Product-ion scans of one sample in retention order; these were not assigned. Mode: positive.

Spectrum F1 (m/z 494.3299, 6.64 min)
m/z, height
104.1081, 4231
173.0425, 2578
184.0722, 3999
288.9405, 2886
322.3142, 3230
353.3078, 10000
354.3089, 3462
365.9680, 2693
419.1828, 5923
435.2292, 2769

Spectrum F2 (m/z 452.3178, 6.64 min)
m/z, height
104.0587, 1415
155.0089, 1461
258.9133, 1600
280.2999, 10000
288.8816, 2019
298.3116, 2321
338.9004, 1461
376.8567, 1880
427.8125, 1577
432.2532, 1461

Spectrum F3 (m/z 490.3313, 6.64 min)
m/z, height
216.9288, 989
318.3164, 10000
319.3212, 1324
328.4020, 1050
336.3319, 2664
337.3369, 2617
353.3008, 2054
442.7641, 1035
472.3290, 1187
490.3244, 1248

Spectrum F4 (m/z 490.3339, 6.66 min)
m/z, height
203.1153, 3333
318.3183, 10000
319.3195, 3127
332.8858, 4526
336.3337, 5430
375.8953, 3044
384.1512, 3210
416.2907, 4443
419.1920, 3333
472.3097, 3579

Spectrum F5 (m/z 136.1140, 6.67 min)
m/z, height
106.0680, 5205
115.9718, 5269
116.9296, 2433
118.0687, 3716
120.0818, 8579
121.0891, 7026
121.9450, 3987
134.0969, 2230
136.1160, 10000

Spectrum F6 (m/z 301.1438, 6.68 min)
m/z, height
136.9302, 8496
152.9536, 6548
154.9440, 10000
198.9644, 6016
212.9199, 5928
228.9758, 8140
240.9290, 5488
257.9311, 6196
269.9093, 6460
276.9020, 7524

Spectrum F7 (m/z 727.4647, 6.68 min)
m/z, height
119.0851, 1298
164.0161, 1177
495.0138, 1278
502.9269, 1400
536.7779, 1197
574.6712, 1197
579.1790, 1298
626.7214, 1521
659.7217, 1257
727.4677, 10000

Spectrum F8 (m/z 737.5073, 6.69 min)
m/z, height
184.0739, 1398
215.1385, 791
245.0084, 862
273.1625, 862
426.1469, 1003
458.1770, 989
483.2049, 819
556.7786, 734
587.7503, 847
737.5096, 10000

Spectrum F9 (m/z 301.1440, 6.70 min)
m/z, height
118.9227, 3008
136.9307, 10000
154.9424, 4724
180.9588, 3508
192.9589, 2903
194.9152, 2137
207.8825, 1979
210.9692, 2295
213.9259, 2981
246.9857, 2480

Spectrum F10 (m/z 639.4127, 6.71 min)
m/z, height
316.9730, 542
361.2320, 551
393.1594, 532
423.0835, 745
472.8100, 580
474.3822, 619
478.4482, 551
488.7549, 764
598.3303, 667
639.4155, 10000

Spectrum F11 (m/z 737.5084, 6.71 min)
m/z, height
186.0759, 1890
200.1367, 2150
389.2035, 2507
465.2501, 1792
599.3823, 2052
615.7616, 1890
693.2881, 2216
704.7588, 1921
725.4717, 2247
737.5115, 10000

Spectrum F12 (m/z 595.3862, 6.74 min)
m/z, height
157.0194, 585
167.9813, 1108
267.0396, 594
415.8526, 727
465.2435, 895
519.9619, 567
526.2995, 665
549.2343, 709
565.8032, 638
595.3843, 10000

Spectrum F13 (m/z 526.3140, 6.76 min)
m/z, height
125.0057, 669
155.0108, 709
167.9793, 1067
184.0745, 10000
185.0785, 1044
186.0786, 605
216.9859, 1211
341.3090, 4844
342.3102, 1274
466.2392, 779

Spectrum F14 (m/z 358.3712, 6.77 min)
m/z, height
106.0864, 1316
162.9498, 774
264.9558, 654
269.9224, 627
296.8751, 619
326.9718, 645
340.3597, 2847
341.3669, 860
342.3771, 722
358.3710, 10000

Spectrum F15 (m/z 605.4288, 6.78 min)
m/z, height
351.0391, 1229
360.8841, 939
390.8740, 898
446.7556, 939
450.8072, 884
503.2349, 856
504.9686, 939
518.7781, 1050
534.2679, 1063
605.4280, 10000

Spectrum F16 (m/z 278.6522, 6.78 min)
m/z, height
114.0360, 4722
132.0925, 4722
138.0621, 5000
163.0566, 5278
181.0713, 10000
194.9380, 5693
199.9172, 4583
228.9889, 5693
260.9251, 4861
268.8966, 5137

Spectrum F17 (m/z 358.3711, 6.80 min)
m/z, height
194.1541, 1257
215.8836, 1219
218.9030, 1296
239.9354, 1953
251.1522, 1373
311.8842, 1664
314.3450, 1141
321.9030, 1334
340.3623, 2167
358.3703, 10000

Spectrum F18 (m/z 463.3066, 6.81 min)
m/z, height
127.0342, 994
198.9672, 856
204.9346, 994
337.1635, 1022
370.9036, 842
379.3567, 884
381.2817, 1036
406.2215, 842
412.8871, 842
463.3076, 10000

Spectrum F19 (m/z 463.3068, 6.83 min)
m/z, height
125.0012, 1772
130.0941, 1852
155.0083, 1772
230.0572, 1720
244.1369, 1508
338.8784, 1614
350.0814, 1693
383.8860, 1561
422.8666, 1561
463.3053, 10000

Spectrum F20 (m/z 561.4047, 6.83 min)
m/z, height
125.0924, 3586
248.2119, 3435
270.3144, 4546
288.9323, 3838
314.1024, 3738
421.2924, 3081
463.3118, 3232
479.8247, 4192
550.0089, 3484
561.3997, 10000

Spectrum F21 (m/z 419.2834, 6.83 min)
m/z, height
249.0811, 1581
290.9079, 1554
330.9496, 1787
349.8915, 1658
357.2261, 1528
363.6948, 1632
367.3683, 1528
369.4179, 1683
402.1284, 1581
419.2816, 10000

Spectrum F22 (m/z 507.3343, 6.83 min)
m/z, height
157.0692, 2026
205.1854, 1559
367.3219, 6338
375.8027, 1610
404.7907, 1637
414.8305, 1741
433.1924, 2260
439.2742, 1792
466.8398, 1870
507.3319, 10000

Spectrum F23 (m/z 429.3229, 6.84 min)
m/z, height
154.9439, 339
174.1482, 508
197.0656, 344
221.9790, 344
255.1738, 323
297.2832, 800
314.8894, 386
324.3298, 2007
325.3305, 620
429.3228, 10000

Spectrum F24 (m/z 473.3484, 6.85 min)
m/z, height
184.0750, 671
200.0579, 695
340.8597, 718
342.8210, 822
354.8790, 671
366.3565, 880
376.3701, 798
385.2754, 787
444.8646, 891
473.3491, 10000

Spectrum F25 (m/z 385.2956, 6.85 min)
m/z, height
109.0630, 881
119.0829, 850
137.1353, 881
169.0084, 1144
290.0938, 1159
296.8771, 912
300.7385, 974
324.3247, 1376
324.3751, 989
385.2945, 10000

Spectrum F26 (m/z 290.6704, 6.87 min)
m/z, height
98.9738, 7617
104.1084, 9165
112.9949, 10000
174.9510, 8809
188.9209, 8569
208.0059, 7856
210.9671, 9404
244.0219, 7617
253.9227, 7739
267.8826, 8213

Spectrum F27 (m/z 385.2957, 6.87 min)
m/z, height
110.0629, 1188
244.9399, 969
290.9079, 1125
318.7080, 1141
318.8565, 1094
325.3308, 984
347.1458, 1063
356.8500, 938
378.8684, 1000
385.2968, 10000

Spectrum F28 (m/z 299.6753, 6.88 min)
m/z, height
104.1067, 4158
123.1214, 3765
131.0105, 3989
136.9420, 3765
162.9448, 6123
184.0740, 10000
200.9541, 3765
210.9751, 7583
240.1054, 3933
258.2796, 4551

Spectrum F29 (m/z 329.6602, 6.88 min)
m/z, height
95.0826, 3550
162.9549, 3899
184.0723, 10000
227.0634, 3201
228.9928, 3999
270.3124, 5498
271.9239, 3601
276.0317, 3401
282.1693, 6001
288.9289, 5601

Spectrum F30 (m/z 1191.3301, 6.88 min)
m/z, height
104.1074, 4185
270.3181, 10000
271.3209, 4937
272.3375, 2051
921.9928, 3096
922.0316, 2930
1005.5563, 2175
1072.0526, 2260
1098.0651, 2551
1104.1143, 3264

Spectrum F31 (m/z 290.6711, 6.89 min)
m/z, height
109.1025, 8830
121.0280, 7015
170.9206, 7015
188.0493, 7664
190.9424, 7796
216.8848, 7532
222.9438, 7404
228.9793, 10000
236.9881, 8574
281.8117, 7664

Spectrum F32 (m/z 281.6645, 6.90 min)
m/z, height
104.1075, 7852
112.9906, 4802
131.0017, 4407
184.0728, 10000
192.9578, 5874
203.1436, 4407
218.9501, 6104
241.1052, 4180
244.9044, 4011
269.9195, 4124

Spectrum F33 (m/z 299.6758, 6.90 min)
m/z, height
104.1083, 6221
112.9908, 7563
136.9308, 8906
184.0746, 10000
185.1350, 5967
199.9875, 6050
218.9060, 5967
225.8894, 6050
250.9126, 6470
296.0527, 8320

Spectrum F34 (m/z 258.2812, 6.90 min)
m/z, height
96.9274, 2600
136.9420, 2644
140.9511, 2776
200.9346, 3171
201.9302, 3040
207.0569, 2864
213.9377, 2688
222.9973, 3040
236.9482, 10000
254.9585, 2688

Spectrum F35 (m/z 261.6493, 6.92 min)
m/z, height
136.9337, 6406
154.9400, 3989
198.9616, 3708
200.9293, 5620
214.9342, 6123
218.9363, 5059
232.9247, 3821
236.9492, 10000
254.9587, 6069
255.9577, 3765

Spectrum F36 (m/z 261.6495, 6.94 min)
m/z, height
136.9300, 4395
152.9511, 2703
191.9254, 3589
195.9441, 3628
200.9292, 2581
218.9354, 4797
230.9213, 2822
236.9507, 10000
238.9476, 3386
254.9599, 3064

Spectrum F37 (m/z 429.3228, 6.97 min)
m/z, height
162.9441, 1091
166.0922, 1220
311.2918, 2292
311.7858, 1405
312.3042, 1442
312.9126, 1719
323.8949, 1294
330.9222, 1072
413.8299, 1257
429.3245, 10000

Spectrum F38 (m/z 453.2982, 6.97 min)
m/z, height
183.0639, 2844
312.9817, 2979
331.1922, 2800
339.8830, 2756
350.6700, 2932
372.9070, 2666
387.1606, 2979
388.8958, 2756
391.4014, 3201
453.2979, 10000

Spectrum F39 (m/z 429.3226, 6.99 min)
m/z, height
192.9663, 1398
196.0862, 1556
200.0945, 1357
276.8967, 1857
294.8622, 1458
311.2995, 3911
312.2990, 1757
323.8555, 1317
345.8936, 1597
429.3259, 10000

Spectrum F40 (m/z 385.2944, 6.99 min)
m/z, height
105.0742, 3652
158.0610, 3013
184.0697, 3789
205.0600, 3196
224.9466, 3059
236.0026, 3152
318.8786, 3333
350.9719, 3516
365.4352, 2969
385.2964, 10000

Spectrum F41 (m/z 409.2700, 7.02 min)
m/z, height
184.0763, 3735
236.2472, 4065
278.8893, 6318
292.8949, 8188
345.2092, 6318
351.8897, 3625
352.8704, 3735
388.8934, 10000
401.3705, 3625
409.2669, 9395

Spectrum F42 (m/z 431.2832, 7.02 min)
m/z, height
288.9034, 4028
294.9052, 4805
311.2961, 10000
312.3006, 9468
330.9243, 4175
332.8531, 5195
368.8720, 3979
384.8927, 3350
429.3204, 5146
431.2793, 7959

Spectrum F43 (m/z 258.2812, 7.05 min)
m/z, height
168.9230, 2600
173.9285, 2820
194.9091, 3701
194.9814, 2556
200.9283, 10000
216.9282, 6387
236.9505, 4009
237.9407, 2732
248.9335, 2512
254.9616, 3040

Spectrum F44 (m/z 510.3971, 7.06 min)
m/z, height
104.1078, 10000
105.1103, 900
125.0003, 1842
184.0748, 4675
330.0668, 416
419.7660, 471
451.1073, 422
471.2820, 465
508.3818, 539
510.3928, 5234

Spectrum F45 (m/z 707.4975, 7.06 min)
m/z, height
133.0871, 491
184.0756, 1150
311.1535, 366
350.2080, 476
444.1513, 403
474.8678, 374
557.2437, 447
617.8821, 374
705.1656, 432
707.4924, 10000

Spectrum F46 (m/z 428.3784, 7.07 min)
m/z, height
96.0886, 3506
144.1046, 3247
145.1043, 3838
214.9239, 2769
267.2723, 3765
327.9730, 2583
340.2133, 2324
352.1885, 2435
387.8501, 2324
428.3776, 10000

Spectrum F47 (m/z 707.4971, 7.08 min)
m/z, height
184.0749, 1666
330.1644, 762
384.8771, 857
474.3475, 778
550.3029, 905
558.2307, 825
571.1367, 762
593.7436, 952
622.4616, 778
707.4971, 10000

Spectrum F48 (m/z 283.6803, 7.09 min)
m/z, height
112.9885, 9331
136.9256, 8799
149.0359, 7998
162.9473, 9067
185.0728, 7598
199.1272, 7998
212.9257, 8135
216.9229, 10000
230.9183, 8936
252.9564, 8267

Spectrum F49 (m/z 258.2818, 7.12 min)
m/z, height
121.0302, 5469
190.1100, 5215
198.9170, 7007
200.9245, 10000
213.9579, 5811
216.9317, 5811
222.9467, 7778
234.9467, 6924
252.9518, 5981
254.9611, 6069

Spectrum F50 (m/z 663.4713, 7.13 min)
m/z, height
211.1001, 1389
461.8992, 1389
512.8884, 1365
513.2175, 1613
515.2845, 1365
518.7781, 1464
525.8188, 1886
566.3004, 1365
615.7567, 1415
663.4664, 10000

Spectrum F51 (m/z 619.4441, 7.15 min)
m/z, height
104.1104, 1136
203.0302, 1005
314.1976, 939
364.2682, 923
458.8333, 857
471.9449, 1054
476.8214, 890
507.7990, 939
509.7877, 840
619.4452, 10000

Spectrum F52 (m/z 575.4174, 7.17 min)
m/z, height
184.0704, 1171
349.2255, 504
389.3017, 458
415.8445, 458
418.2750, 520
424.8620, 520
434.3867, 473
434.9095, 473
466.8484, 535
575.4156, 10000

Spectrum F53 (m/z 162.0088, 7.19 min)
m/z, height
104.0100, 3154
115.9663, 2766
120.0817, 2671
133.0733, 3059
134.0954, 6504
134.9440, 3252
135.1046, 10000
147.0865, 3059
148.1165, 3010
149.1217, 4077

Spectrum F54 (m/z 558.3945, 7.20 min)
m/z, height
104.1079, 6357
146.9852, 2742
147.9930, 2025
164.9758, 2056
253.0133, 1993
497.3136, 3083
499.3197, 10000
500.3305, 2336
501.3246, 3831
558.4012, 2617

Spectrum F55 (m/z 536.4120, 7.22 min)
m/z, height
104.1068, 10000
125.0011, 2734
184.0756, 6572
240.0955, 2111
412.1636, 1967
431.1698, 1919
433.8601, 1823
444.2268, 1823
534.3981, 3118
536.4186, 6045

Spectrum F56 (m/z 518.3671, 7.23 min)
m/z, height
97.1136, 3965
98.9877, 4143
140.0711, 4497
346.3481, 9702
347.3512, 8345
364.3599, 10000
409.4730, 4380
413.8380, 3965
444.3275, 8223
518.3674, 5269

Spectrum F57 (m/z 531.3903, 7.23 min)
m/z, height
104.1135, 2903
181.0272, 2313
225.1183, 2393
225.1661, 2393
262.9188, 2471
360.1245, 2393
376.9958, 2354
451.1200, 2393
468.8242, 3254
531.3865, 10000

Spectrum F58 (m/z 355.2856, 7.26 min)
m/z, height
99.0669, 3765
127.0970, 3596
230.9288, 3708
248.9398, 3540
251.9287, 3372
262.9253, 3428
286.1684, 3708
294.9091, 3652
330.9387, 3203
355.2837, 10000

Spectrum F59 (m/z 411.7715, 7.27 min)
m/z, height
154.1225, 4072
189.0249, 4312
248.1507, 4312
261.8936, 5029
301.1445, 4971
319.2056, 7783
337.1982, 4851
343.8904, 4431
370.8858, 10000
388.8965, 4851

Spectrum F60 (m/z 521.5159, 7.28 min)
m/z, height
184.0751, 10000
263.1964, 8677
337.2757, 8384
339.2852, 8237
350.1745, 8086
408.3783, 9263
453.1978, 8237
471.8066, 8530
480.4809, 8677
490.3445, 8677

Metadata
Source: Homo sapiens
Acquired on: maXis
Preparation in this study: Sputum extracted sequentially with ethyl acetate then methanol, dried and redissolved in methanol. Bruker maXis qTOF, water/acetonitrile gradient with 0.1% formic acid, 840 s run, positive ion data-dependent MS/MS.
Run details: material: sputum; clinical group: cystic fibrosis; method: Bruker maXis qTOF, positive mode, LC-MS/MS; extract: ethyl acetate then methanol
Title: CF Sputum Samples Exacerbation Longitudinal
